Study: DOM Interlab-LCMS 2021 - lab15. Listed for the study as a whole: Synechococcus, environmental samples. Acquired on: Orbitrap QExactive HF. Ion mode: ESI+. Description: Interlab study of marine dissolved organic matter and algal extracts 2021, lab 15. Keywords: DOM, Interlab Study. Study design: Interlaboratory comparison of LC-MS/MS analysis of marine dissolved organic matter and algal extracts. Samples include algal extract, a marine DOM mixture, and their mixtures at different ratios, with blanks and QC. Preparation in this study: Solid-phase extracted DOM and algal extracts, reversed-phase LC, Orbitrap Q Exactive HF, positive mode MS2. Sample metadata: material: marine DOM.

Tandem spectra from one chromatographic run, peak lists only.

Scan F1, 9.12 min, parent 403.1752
peaks = {269.1174: 7, 283.1335: 6, 297.1117: 5, 297.1490: 6, 311.1274: 6, 325.1434: 6, 329.1372: 7, 343.1158: 6, 343.1529: 10, 357.1685: 7, 371.1479: 7, 385.1635: 7, 385.1994: 5, 403.1740: 100}

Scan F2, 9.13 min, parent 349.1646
peaks = {215.1070: 8, 229.0859: 8, 229.1223: 9, 243.1025: 7, 257.1172: 9, 271.1332: 10, 275.1260: 7, 289.1051: 13, 289.1419: 12, 303.1573: 8, 317.1000: 8, 317.1373: 8, 331.1498: 9, 349.1616: 100}

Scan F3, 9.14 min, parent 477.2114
peaks = {53.0180: 7, 153.0545: 5, 175.0752: 7, 189.0910: 6, 201.0913: 5, 217.7503: 11, 217.7633: 9, 243.1018: 7, 303.3348: 22, 339.1596: 5, 399.1443: 5, 417.1557: 6, 459.1993: 13, 477.2102: 100}

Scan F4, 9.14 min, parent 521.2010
peaks = {57.9096: 4, 83.0497: 4, 149.0958: 4, 151.0753: 4, 159.0802: 4, 161.0958: 4, 187.0756: 4, 239.1048: 4, 263.1067: 4, 303.3322: 4, 351.1214: 4, 489.1742: 4, 489.2140: 4, 521.1987: 100}

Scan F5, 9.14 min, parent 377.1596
peaks = {229.0856: 5, 239.1062: 5, 243.1019: 5, 257.1169: 8, 271.1329: 6, 285.1116: 7, 299.1267: 7, 303.1221: 6, 317.0995: 5, 317.1356: 10, 331.1516: 8, 345.1311: 6, 359.1464: 8, 377.1582: 100}

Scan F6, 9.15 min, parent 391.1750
peaks = {253.1224: 7, 257.1173: 6, 271.0962: 6, 285.1113: 6, 285.1487: 7, 299.1259: 6, 313.1424: 7, 317.1361: 7, 331.1143: 9, 331.1540: 7, 345.1677: 7, 359.1459: 7, 373.1611: 8, 391.1741: 100}

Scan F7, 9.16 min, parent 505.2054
peaks = {135.0806: 3, 161.0960: 3, 165.0913: 4, 187.0757: 4, 223.1116: 3, 303.3374: 5, 413.1624: 3, 445.1495: 5, 461.1802: 3, 461.2150: 4, 473.1429: 4, 473.1797: 4, 487.1963: 4, 505.2049: 100}

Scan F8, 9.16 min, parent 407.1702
peaks = {227.1069: 5, 241.1228: 5, 245.1175: 4, 259.1336: 4, 269.1177: 5, 287.1283: 5, 303.3415: 6, 315.1230: 4, 347.1114: 4, 347.1497: 6, 357.1340: 4, 375.1413: 7, 389.1560: 6, 407.1688: 100}

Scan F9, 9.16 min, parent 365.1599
peaks = {213.0911: 8, 227.1069: 9, 231.1019: 10, 245.1175: 10, 273.1123: 7, 277.1228: 9, 287.1268: 7, 291.1389: 9, 305.1175: 12, 305.1381: 13, 305.1543: 13, 319.1333: 8, 319.1717: 8, 365.1580: 100}

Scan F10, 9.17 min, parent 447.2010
peaks = {133.1014: 5, 239.1067: 5, 267.1379: 5, 281.1181: 6, 295.1332: 5, 303.3428: 10, 309.1126: 6, 327.1230: 5, 397.1664: 5, 403.1740: 5, 415.1372: 5, 415.1778: 5, 429.1921: 7, 447.2002: 100}

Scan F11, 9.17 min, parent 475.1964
peaks = {135.0808: 3, 173.0961: 4, 187.1123: 3, 255.1381: 4, 303.3283: 3, 397.1653: 4, 397.2010: 3, 415.1754: 5, 431.2050: 3, 443.1344: 3, 443.1705: 6, 457.1850: 6, 457.2231: 4, 475.1945: 100}

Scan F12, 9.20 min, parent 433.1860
peaks = {145.1013: 4, 225.0908: 4, 285.1122: 4, 299.1281: 4, 303.3369: 9, 309.1490: 4, 313.1073: 4, 313.1437: 4, 337.1434: 4, 355.1539: 4, 373.1653: 6, 401.1597: 4, 415.1750: 7, 433.1840: 100}

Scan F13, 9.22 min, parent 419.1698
peaks = {173.0963: 4, 225.0916: 3, 227.1065: 3, 239.1069: 4, 253.0860: 3, 281.1173: 4, 285.1121: 4, 299.1273: 4, 313.1060: 3, 341.1384: 4, 359.1113: 4, 359.1467: 6, 387.1421: 6, 419.1683: 100}

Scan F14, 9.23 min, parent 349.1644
peaks = {215.1069: 8, 229.0851: 10, 229.1214: 8, 243.1019: 9, 257.1173: 9, 275.1270: 8, 289.1053: 15, 289.1218: 8, 289.1420: 14, 303.1555: 10, 317.1006: 8, 317.1360: 9, 331.1519: 11, 349.1620: 100}

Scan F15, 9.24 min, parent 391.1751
peaks = {253.1225: 7, 257.1176: 6, 267.1384: 6, 271.0965: 6, 271.1326: 9, 285.1126: 6, 303.3315: 7, 313.1431: 8, 331.1144: 8, 331.1518: 11, 359.1103: 7, 359.1465: 7, 373.1625: 10, 391.1737: 100}

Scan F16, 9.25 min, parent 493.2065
peaks = {86.0970: 9, 135.0805: 5, 143.0857: 6, 161.0962: 5, 199.1118: 4, 203.1392: 8, 220.9398: 5, 220.9502: 5, 303.3438: 8, 401.1569: 5, 433.1876: 4, 461.1439: 5, 461.1812: 6, 493.2043: 100}

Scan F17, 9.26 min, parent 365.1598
peaks = {227.1069: 6, 245.1182: 7, 249.1275: 6, 273.1125: 6, 277.1227: 8, 287.1271: 7, 291.1381: 7, 303.3316: 6, 305.1179: 10, 305.1382: 7, 305.1562: 11, 333.1298: 6, 337.1444: 7, 365.1578: 100}

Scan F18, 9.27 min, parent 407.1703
peaks = {119.0858: 4, 185.0960: 4, 218.2767: 6, 241.0855: 5, 241.1224: 6, 273.1115: 4, 287.1278: 5, 303.3400: 9, 315.1229: 4, 347.1485: 5, 361.1634: 4, 375.1436: 5, 389.1574: 4, 407.1679: 100}

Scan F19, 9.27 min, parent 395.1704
peaks = {257.1173: 11, 265.1231: 13, 279.1392: 14, 307.1329: 15, 321.1490: 14, 335.1308: 20, 335.1665: 22, 349.1435: 13, 349.1823: 15, 367.1531: 15, 367.1910: 13, 377.1743: 13, 379.9534: 11, 395.1653: 100}

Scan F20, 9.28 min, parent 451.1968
peaks = {135.0808: 5, 167.0708: 6, 173.0965: 5, 175.0755: 5, 193.0859: 5, 201.0909: 5, 215.1067: 6, 218.1544: 12, 241.1227: 5, 281.0813: 5, 303.3297: 9, 419.1336: 7, 419.1686: 6, 451.1941: 100}

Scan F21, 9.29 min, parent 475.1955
peaks = {137.0598: 3, 147.0805: 3, 173.0961: 3, 197.0959: 3, 337.1440: 3, 351.1594: 4, 397.1652: 6, 429.1908: 3, 431.2037: 4, 443.1704: 5, 457.1475: 4, 457.1847: 5, 457.2214: 4, 475.1943: 100}

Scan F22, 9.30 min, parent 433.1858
peaks = {257.1169: 3, 295.1332: 4, 303.3339: 5, 313.1436: 3, 327.1593: 4, 355.1180: 4, 355.1543: 4, 373.1652: 3, 387.1433: 3, 387.1820: 3, 401.1231: 3, 401.1607: 3, 415.1757: 4, 433.1841: 100}

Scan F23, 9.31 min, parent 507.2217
peaks = {123.0808: 9, 155.0702: 5, 161.0966: 6, 173.0963: 7, 181.0861: 5, 243.1009: 6, 303.3443: 8, 323.1273: 5, 369.1330: 6, 471.2011: 6, 475.1581: 9, 475.1942: 5, 489.1743: 7, 507.2206: 100}

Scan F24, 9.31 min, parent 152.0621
peaks = {81.0706: 1, 82.0738: 3, 95.0496: 1, 95.0858: 1, 96.0895: 3, 107.0860: 2, 110.0686: 3, 124.0759: 2, 124.0842: 3, 124.1127: 2, 124.1205: 2, 126.9327: 1, 134.1051: 3, 152.0623: 100}

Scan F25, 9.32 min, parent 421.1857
peaks = {173.0965: 4, 197.0964: 3, 223.1117: 4, 227.1067: 5, 241.1225: 4, 269.1174: 4, 273.1127: 4, 301.1069: 4, 311.1278: 4, 325.1441: 4, 361.1646: 4, 389.1223: 5, 389.1588: 4, 421.1838: 100}

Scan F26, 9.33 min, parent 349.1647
peaks = {201.0910: 8, 229.0862: 10, 229.1227: 9, 243.1020: 11, 257.1175: 11, 271.1329: 9, 289.1068: 11, 289.1227: 10, 289.1434: 13, 303.1592: 9, 317.1353: 9, 321.1501: 8, 331.1512: 10, 349.1635: 100}

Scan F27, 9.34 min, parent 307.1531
peaks = {187.0755: 2, 187.1117: 2, 215.1070: 3, 229.1224: 2, 233.1174: 3, 247.0966: 4, 247.1117: 3, 247.1331: 4, 247.1483: 2, 261.1260: 2, 275.1277: 2, 279.1023: 2, 279.1379: 3, 307.1521: 100}

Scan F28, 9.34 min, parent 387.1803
peaks = {253.1221: 8, 267.1015: 7, 267.1378: 9, 281.1174: 8, 281.1534: 6, 295.1332: 7, 309.1487: 7, 313.1425: 7, 327.1211: 10, 327.1581: 11, 341.1744: 9, 355.1532: 7, 369.1684: 10, 387.1792: 100}

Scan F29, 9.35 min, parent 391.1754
peaks = {215.1068: 6, 253.1220: 7, 257.1180: 7, 271.1328: 8, 285.1119: 7, 285.1491: 6, 299.1273: 8, 313.1419: 8, 331.1156: 7, 331.1516: 10, 345.1669: 7, 359.1453: 6, 373.1610: 8, 391.1738: 100}

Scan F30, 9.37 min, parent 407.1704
peaks = {189.0911: 4, 218.2671: 6, 227.1067: 5, 241.1230: 5, 255.1019: 4, 255.1373: 4, 269.1176: 4, 287.1271: 4, 301.1431: 4, 303.3359: 9, 329.1381: 6, 347.1481: 6, 375.1431: 6, 407.1680: 100}

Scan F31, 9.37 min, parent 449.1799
peaks = {171.1170: 3, 173.0961: 3, 217.9247: 3, 217.9381: 5, 251.1064: 3, 297.1124: 3, 303.3298: 6, 303.3511: 3, 311.1277: 3, 371.1468: 3, 417.1534: 5, 431.1682: 4, 431.2043: 3, 449.1780: 100}

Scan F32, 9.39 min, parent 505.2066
peaks = {135.0808: 5, 173.0963: 4, 175.0759: 6, 218.0258: 7, 303.3280: 9, 303.3493: 4, 311.1278: 4, 339.1584: 4, 427.1754: 4, 445.1861: 5, 473.1818: 5, 487.1953: 10, 487.2322: 4, 505.2052: 100}

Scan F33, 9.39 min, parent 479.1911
peaks = {85.0654: 3, 93.0705: 5, 105.0702: 4, 119.0858: 4, 121.0648: 4, 131.0858: 4, 135.0808: 4, 143.0857: 4, 171.1167: 3, 219.8086: 7, 303.3439: 7, 369.1687: 4, 447.1637: 6, 479.1885: 100}

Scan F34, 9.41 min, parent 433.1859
peaks = {219.0196: 4, 267.1379: 4, 281.1177: 5, 299.1275: 4, 303.3387: 6, 327.1597: 4, 341.1375: 5, 373.1286: 5, 373.1642: 5, 387.1797: 4, 401.1225: 4, 401.1581: 4, 415.1755: 5, 433.1839: 100}

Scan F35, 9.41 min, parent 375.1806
peaks = {255.1015: 8, 255.1379: 8, 269.1172: 7, 269.1533: 6, 283.1330: 9, 297.1122: 7, 297.1483: 8, 315.1215: 13, 315.1574: 11, 329.1369: 7, 343.1151: 6, 343.1521: 8, 357.1689: 9, 375.1791: 100}

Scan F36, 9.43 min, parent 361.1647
peaks = {199.1119: 6, 227.1069: 8, 241.1224: 7, 255.1013: 7, 255.1376: 7, 273.1130: 7, 283.1324: 11, 287.1268: 9, 301.1064: 9, 301.1424: 12, 315.1583: 10, 329.1361: 6, 343.1519: 9, 361.1636: 100}

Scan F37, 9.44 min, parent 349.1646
peaks = {201.0913: 7, 215.1070: 9, 229.0863: 7, 229.1228: 8, 243.1019: 7, 257.1174: 9, 271.1318: 7, 289.1057: 12, 289.1218: 8, 289.1423: 11, 303.1554: 7, 317.1361: 8, 331.1514: 8, 349.1619: 100}

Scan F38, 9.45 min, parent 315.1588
peaks = {199.1120: 7, 209.1326: 6, 213.0911: 7, 227.1068: 12, 227.1431: 7, 241.0861: 7, 241.1225: 13, 255.1017: 17, 255.1380: 20, 269.1176: 9, 269.1536: 13, 283.1330: 8, 297.1486: 10, 315.1583: 100}

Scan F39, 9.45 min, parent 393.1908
peaks = {164.1435: 13, 255.1020: 14, 259.0962: 11, 269.1170: 12, 273.1120: 12, 287.1279: 13, 301.1432: 13, 303.3432: 15, 319.1334: 12, 319.1695: 11, 333.1324: 11, 361.1247: 15, 375.2284: 15, 393.1898: 100}

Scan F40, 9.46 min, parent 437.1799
peaks = {175.0756: 4, 187.0757: 5, 227.1065: 4, 237.1270: 4, 239.1065: 6, 257.1167: 4, 289.1223: 4, 303.1388: 5, 303.3411: 7, 359.1484: 5, 377.1773: 5, 391.1899: 4, 409.1644: 4, 437.1789: 100}

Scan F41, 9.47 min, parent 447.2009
peaks = {220.8100: 4, 267.1022: 5, 267.1383: 4, 309.1485: 5, 313.1074: 4, 327.1226: 4, 369.1703: 4, 387.1430: 6, 401.1600: 4, 415.1393: 6, 415.1755: 5, 429.1544: 5, 429.1913: 4, 447.1999: 100}

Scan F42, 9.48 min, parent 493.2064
peaks = {93.0705: 4, 95.0863: 4, 109.0654: 5, 119.0859: 5, 121.0654: 4, 123.0809: 5, 131.0854: 4, 133.1016: 5, 143.0857: 4, 167.0707: 6, 251.1062: 5, 303.3371: 4, 461.1789: 7, 493.2051: 100}

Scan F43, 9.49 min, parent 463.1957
peaks = {107.0859: 3, 175.1120: 3, 197.1329: 3, 201.0913: 3, 218.0217: 7, 251.1065: 3, 283.0964: 3, 303.3281: 5, 311.1284: 3, 419.2038: 5, 431.1360: 3, 431.1707: 3, 445.1852: 3, 463.1939: 100}

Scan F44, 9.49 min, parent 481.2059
peaks = {109.0653: 16, 123.0807: 15, 127.0393: 21, 135.0807: 17, 145.1012: 14, 161.0964: 13, 171.1168: 14, 173.0962: 14, 185.0964: 14, 187.1121: 13, 203.1068: 13, 303.3300: 27, 463.2482: 14, 481.2056: 100}

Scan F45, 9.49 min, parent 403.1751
peaks = {227.1071: 5, 237.1278: 5, 241.1222: 5, 283.1335: 6, 297.1486: 5, 311.1279: 5, 325.1422: 6, 343.1157: 6, 343.1518: 9, 357.1698: 6, 371.1107: 5, 371.1479: 5, 385.1630: 6, 403.1740: 100}

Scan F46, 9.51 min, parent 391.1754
peaks = {215.1067: 5, 253.1226: 5, 257.1178: 5, 271.0964: 5, 271.1334: 7, 285.1122: 6, 299.1270: 5, 313.1435: 8, 317.1358: 6, 331.1138: 6, 331.1504: 10, 359.1479: 7, 373.1615: 8, 391.1737: 100}

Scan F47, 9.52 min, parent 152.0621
peaks = {51.9620: 1, 82.0738: 2, 93.0335: 1, 96.0895: 3, 107.0859: 2, 108.0894: 2, 110.0688: 2, 110.1050: 3, 124.0760: 3, 124.0841: 3, 124.1203: 3, 134.1052: 2, 142.0337: 1, 152.0622: 100}

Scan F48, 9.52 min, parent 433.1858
peaks = {163.0755: 4, 271.1326: 3, 281.1175: 3, 295.1328: 4, 303.3432: 4, 313.1073: 4, 313.1437: 5, 341.1378: 3, 355.1537: 5, 373.1282: 4, 373.1624: 6, 401.1593: 4, 415.1750: 5, 433.1841: 100}

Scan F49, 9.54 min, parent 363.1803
peaks = {215.1071: 7, 243.1016: 9, 243.1378: 5, 257.1177: 6, 271.1333: 6, 285.1125: 7, 285.1487: 7, 303.1213: 12, 303.1593: 6, 317.1385: 5, 331.1158: 8, 331.1521: 7, 345.1662: 6, 363.1790: 100}

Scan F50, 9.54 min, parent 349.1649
peaks = {211.1118: 7, 229.0860: 9, 229.1223: 10, 243.1021: 8, 257.1173: 9, 271.1328: 10, 275.1277: 7, 289.1066: 11, 289.1227: 8, 289.1433: 14, 317.1356: 8, 321.1493: 7, 331.1500: 11, 349.1635: 100}

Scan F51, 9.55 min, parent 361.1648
peaks = {227.1067: 6, 241.0855: 6, 241.1226: 7, 255.1021: 6, 255.1379: 8, 269.1172: 6, 283.1331: 7, 287.1281: 7, 301.1060: 8, 301.1425: 10, 315.1574: 7, 329.1371: 9, 343.1523: 8, 361.1632: 100}

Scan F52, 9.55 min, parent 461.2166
peaks = {145.1014: 6, 175.1118: 6, 191.0817: 9, 201.0912: 7, 223.1121: 6, 253.1221: 7, 387.1431: 6, 401.1595: 10, 401.1951: 7, 429.1538: 8, 429.1910: 7, 443.1694: 10, 443.2067: 12, 461.2154: 100}

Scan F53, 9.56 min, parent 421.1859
peaks = {107.0861: 4, 199.1118: 5, 203.1072: 4, 237.1269: 4, 255.1383: 5, 257.1177: 4, 289.2942: 7, 329.1389: 5, 333.1490: 5, 361.1267: 6, 361.1646: 5, 389.1233: 4, 389.1552: 7, 421.1838: 100}

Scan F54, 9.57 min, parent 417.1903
peaks = {279.1387: 6, 297.1117: 6, 297.1485: 6, 311.1263: 6, 311.1642: 5, 325.1431: 7, 339.1595: 8, 357.1311: 8, 357.1686: 10, 367.1532: 5, 385.1651: 6, 399.1465: 6, 399.1802: 9, 417.1896: 100}

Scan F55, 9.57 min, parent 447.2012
peaks = {189.0910: 5, 218.2412: 4, 218.2541: 4, 303.3334: 10, 309.1123: 5, 327.1229: 4, 355.1530: 5, 369.1705: 4, 373.1639: 4, 387.1807: 5, 415.1381: 8, 415.1750: 9, 429.1903: 6, 447.1992: 100}

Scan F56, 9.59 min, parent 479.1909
peaks = {81.0705: 4, 93.0703: 5, 95.0862: 5, 109.0652: 5, 119.0858: 5, 135.0807: 5, 171.1171: 5, 197.0961: 5, 211.1482: 5, 227.1068: 5, 255.1380: 5, 319.1705: 5, 447.1645: 4, 479.1887: 100}

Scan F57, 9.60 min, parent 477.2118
peaks = {159.0804: 4, 161.0965: 3, 187.1117: 3, 193.0859: 5, 227.1073: 3, 259.1338: 3, 269.1172: 4, 273.1247: 4, 399.1823: 4, 417.1526: 3, 445.1494: 5, 445.1857: 4, 459.2012: 5, 477.2102: 100}

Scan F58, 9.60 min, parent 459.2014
peaks = {133.0652: 3, 237.0910: 4, 311.1274: 4, 335.1635: 3, 339.1238: 4, 353.1389: 4, 353.1747: 4, 381.1693: 4, 385.1647: 4, 399.1808: 5, 413.1969: 4, 427.1758: 4, 441.1891: 5, 459.2002: 100}

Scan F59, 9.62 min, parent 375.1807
peaks = {241.1221: 8, 255.1018: 10, 255.1382: 8, 269.1176: 8, 283.1328: 10, 297.1484: 8, 315.1212: 13, 315.1578: 12, 329.1369: 8, 329.1732: 9, 343.1172: 9, 343.1530: 9, 357.1680: 9, 375.1794: 100}

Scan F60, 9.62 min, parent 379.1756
peaks = {227.1070: 7, 259.0968: 7, 287.1282: 7, 291.1395: 7, 303.3443: 6, 305.1556: 6, 319.1174: 6, 319.1336: 12, 319.1540: 6, 319.1729: 9, 333.1884: 7, 347.1472: 7, 351.1599: 6, 379.1739: 100}

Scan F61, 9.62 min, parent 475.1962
peaks = {95.0861: 3, 123.0810: 3, 135.0806: 3, 147.0807: 3, 175.0755: 3, 337.1438: 3, 355.1542: 4, 397.1665: 3, 415.1414: 3, 415.1744: 5, 431.2053: 3, 443.1705: 4, 457.1870: 4, 475.1946: 100}

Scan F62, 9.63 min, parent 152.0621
peaks = {81.0705: 1, 96.0531: 2, 106.0736: 2, 110.0683: 2, 124.0759: 2, 124.0840: 2, 124.1130: 2, 134.1050: 2, 136.0728: 1, 138.1329: 1, 152.0623: 100}

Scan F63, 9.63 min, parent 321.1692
peaks = {201.0911: 4, 215.1068: 3, 229.0862: 3, 229.1225: 3, 243.1021: 3, 247.0968: 3, 247.1331: 3, 261.1124: 5, 261.1276: 5, 261.1487: 4, 289.1059: 3, 293.1171: 4, 293.1541: 3, 321.1681: 100}

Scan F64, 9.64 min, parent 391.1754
peaks = {243.1012: 5, 253.1223: 6, 257.1166: 5, 271.0959: 5, 271.1328: 6, 285.1480: 5, 303.3399: 7, 313.1430: 6, 331.1155: 7, 331.1508: 7, 359.1100: 5, 359.1468: 8, 373.1620: 7, 391.1732: 100}

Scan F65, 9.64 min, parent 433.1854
peaks = {135.0806: 3, 229.1339: 4, 239.1070: 3, 295.1328: 4, 309.1489: 3, 327.1588: 3, 341.1390: 4, 355.1536: 5, 373.1280: 4, 373.1646: 4, 401.1230: 3, 401.1603: 6, 415.1750: 4, 433.1841: 100}

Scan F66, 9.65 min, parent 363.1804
peaks = {215.1068: 11, 229.1225: 11, 243.1020: 13, 243.1384: 9, 257.1173: 14, 271.0966: 9, 271.1331: 9, 285.1121: 9, 285.1486: 11, 303.1210: 16, 303.1594: 13, 331.1154: 11, 345.1667: 11, 363.1794: 100}

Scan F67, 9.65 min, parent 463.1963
peaks = {149.0962: 2, 163.0755: 3, 199.1120: 2, 225.1275: 3, 293.1173: 3, 303.3356: 4, 311.1271: 3, 325.1442: 3, 385.1648: 3, 403.1750: 3, 419.2038: 3, 431.1320: 4, 431.1695: 6, 463.1942: 100}

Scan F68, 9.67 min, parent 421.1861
peaks = {199.1122: 4, 213.0912: 5, 239.1073: 4, 255.1016: 4, 255.1384: 4, 283.1334: 4, 289.2933: 4, 303.3416: 6, 329.1387: 5, 361.1646: 5, 377.1946: 4, 389.1598: 4, 403.1732: 7, 421.1840: 100}

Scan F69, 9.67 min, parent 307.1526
peaks = {173.0963: 1, 187.1120: 2, 215.1068: 1, 229.1230: 1, 233.1173: 1, 247.0964: 2, 247.1113: 2, 247.1329: 2, 247.1483: 2, 261.1258: 1, 261.1482: 1, 279.1021: 2, 279.1381: 2, 307.1519: 100}

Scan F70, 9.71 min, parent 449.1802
peaks = {107.0859: 2, 161.0962: 3, 173.0964: 2, 237.1270: 2, 255.1012: 2, 259.0966: 2, 269.1173: 2, 325.1428: 2, 353.1377: 2, 389.1584: 3, 405.1889: 3, 417.1554: 4, 417.1915: 2, 449.1779: 100}

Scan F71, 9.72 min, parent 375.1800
peaks = {227.1066: 5, 241.1220: 5, 255.1019: 6, 269.1172: 5, 283.1328: 5, 287.1623: 6, 297.1486: 6, 301.1425: 5, 315.1204: 8, 315.1591: 6, 343.1164: 6, 343.1529: 6, 357.1667: 5, 375.1787: 100}

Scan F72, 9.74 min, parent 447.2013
peaks = {173.0966: 4, 281.1176: 4, 281.1530: 3, 303.3467: 4, 323.1275: 3, 341.1376: 4, 369.1695: 6, 387.1433: 5, 387.1804: 3, 401.1964: 5, 415.1401: 5, 415.1765: 5, 429.1917: 6, 447.1994: 100}

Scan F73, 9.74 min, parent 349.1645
peaks = {173.0963: 7, 201.0910: 7, 215.1068: 7, 229.0862: 7, 229.1225: 7, 243.1017: 7, 257.1174: 6, 271.1327: 7, 275.1273: 7, 289.1065: 8, 289.1223: 8, 289.1430: 12, 331.1499: 7, 349.1629: 100}

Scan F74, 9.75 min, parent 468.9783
peaks = {107.0859: 1, 169.0132: 11, 174.0677: 22, 175.0754: 9, 186.0160: 3, 218.0350: 1, 218.0477: 2, 300.9720: 1, 303.3311: 3, 324.0624: 1, 326.9507: 1, 327.0497: 1, 433.1830: 1, 468.9780: 100}

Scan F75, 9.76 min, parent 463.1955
peaks = {161.0963: 3, 165.0910: 3, 219.1017: 3, 273.1111: 3, 283.1323: 3, 303.3425: 3, 325.1437: 3, 339.1591: 3, 353.1370: 3, 419.2030: 3, 431.1332: 3, 431.1688: 5, 445.1856: 4, 463.1936: 100}

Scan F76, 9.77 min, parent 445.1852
peaks = {189.0914: 3, 227.1066: 3, 279.1379: 3, 325.1439: 3, 339.1590: 3, 367.1532: 3, 367.1906: 3, 385.1276: 4, 385.1620: 5, 385.2010: 4, 413.1590: 5, 427.1752: 4, 427.2114: 4, 445.1838: 100}

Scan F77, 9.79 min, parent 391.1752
peaks = {185.0970: 4, 253.1219: 4, 257.1178: 4, 271.1330: 6, 285.1118: 5, 285.1479: 4, 299.1270: 5, 303.3321: 5, 313.1431: 7, 331.1154: 6, 331.1514: 7, 359.1472: 7, 373.1629: 6, 391.1736: 100}

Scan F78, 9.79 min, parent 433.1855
peaks = {159.0807: 3, 199.1118: 3, 281.1171: 3, 303.3353: 5, 327.1587: 3, 337.1428: 3, 341.1391: 3, 341.1757: 3, 373.1659: 4, 387.1792: 3, 389.1930: 3, 401.1599: 5, 415.1736: 3, 433.1839: 100}

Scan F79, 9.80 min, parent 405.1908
peaks = {253.1220: 5, 271.1332: 5, 281.1178: 5, 285.1117: 5, 299.1277: 5, 303.3327: 6, 313.1423: 6, 327.1584: 7, 345.1309: 7, 345.1672: 7, 373.1264: 6, 373.1640: 8, 387.1781: 7, 405.1893: 100}

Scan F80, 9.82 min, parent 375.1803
peaks = {227.1064: 6, 241.1224: 6, 255.1017: 7, 255.1377: 6, 269.1172: 5, 283.1325: 6, 287.1280: 5, 297.1483: 6, 301.1423: 6, 315.1211: 9, 315.1572: 10, 343.1543: 6, 357.1688: 8, 375.1787: 100}

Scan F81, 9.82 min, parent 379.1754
peaks = {213.0910: 7, 227.1065: 8, 241.1219: 8, 255.1012: 7, 273.1120: 8, 291.1386: 8, 305.1174: 7, 319.1332: 11, 319.1535: 7, 319.1695: 8, 333.1881: 7, 347.1453: 10, 351.1594: 8, 379.1732: 100}

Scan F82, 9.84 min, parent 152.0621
peaks = {68.0583: 2, 81.0704: 2, 82.0739: 2, 106.0738: 1, 109.0652: 1, 110.0683: 2, 119.1521: 1, 124.0760: 2, 124.0841: 3, 152.0621: 100}

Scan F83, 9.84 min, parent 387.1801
peaks = {239.1067: 7, 253.1222: 6, 267.1020: 6, 267.1380: 5, 281.1540: 5, 295.1330: 6, 309.1488: 6, 313.1428: 6, 327.1214: 8, 327.1582: 9, 341.1737: 9, 355.1524: 6, 369.1688: 8, 387.1786: 100}

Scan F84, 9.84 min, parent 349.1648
peaks = {201.0911: 7, 229.0863: 7, 229.1224: 9, 243.1015: 6, 243.1382: 7, 271.1328: 9, 275.1275: 8, 289.1064: 7, 289.1224: 8, 289.1432: 13, 289.1590: 8, 317.1368: 9, 331.1500: 8, 349.1629: 100}

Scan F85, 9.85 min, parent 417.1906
peaks = {217.8403: 5, 265.1229: 4, 297.1487: 5, 303.3348: 6, 311.1639: 4, 325.1421: 5, 339.1598: 5, 357.1320: 7, 357.1690: 9, 371.1825: 4, 385.1254: 5, 385.1639: 6, 399.1806: 6, 417.1890: 100}

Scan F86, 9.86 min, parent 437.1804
peaks = {133.1014: 4, 135.0806: 5, 159.0806: 4, 175.0755: 4, 189.0910: 5, 219.7758: 7, 253.1222: 4, 303.3266: 4, 303.3480: 6, 349.1799: 6, 359.1468: 4, 377.1354: 4, 405.1521: 5, 437.1784: 100}

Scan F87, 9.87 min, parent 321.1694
peaks = {173.0962: 3, 201.0911: 3, 215.1067: 3, 243.1383: 3, 247.0964: 3, 247.1115: 3, 247.1329: 3, 261.1121: 5, 261.1276: 4, 261.1484: 4, 289.1065: 3, 293.1534: 3, 303.1589: 3, 321.1677: 100}

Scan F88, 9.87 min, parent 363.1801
peaks = {192.1018: 9, 193.1058: 10, 201.0911: 8, 211.1154: 7, 215.1068: 8, 229.1221: 7, 243.1019: 10, 303.1211: 12, 303.1580: 8, 317.1700: 8, 331.1152: 8, 331.1524: 9, 345.1668: 9, 363.1775: 100}

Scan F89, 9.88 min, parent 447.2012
peaks = {133.1018: 4, 237.0025: 5, 253.1228: 4, 267.1380: 3, 281.1176: 3, 309.1125: 3, 309.1484: 3, 355.1548: 4, 387.1453: 5, 387.1802: 4, 415.1382: 4, 415.1761: 4, 429.1909: 7, 447.1997: 100}

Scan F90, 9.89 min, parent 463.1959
peaks = {161.0964: 4, 163.0754: 3, 175.0753: 3, 185.0962: 3, 233.1177: 3, 259.0966: 3, 265.1218: 3, 279.1379: 3, 303.3421: 3, 385.1640: 3, 431.1357: 3, 431.1699: 5, 445.1862: 3, 463.1939: 100}

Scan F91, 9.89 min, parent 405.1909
peaks = {189.0914: 5, 227.1068: 5, 267.1383: 6, 285.1485: 4, 303.3307: 5, 313.1071: 5, 313.1436: 5, 327.1594: 5, 345.1301: 7, 345.1662: 6, 373.1266: 5, 373.1624: 5, 387.1773: 6, 405.1891: 100}
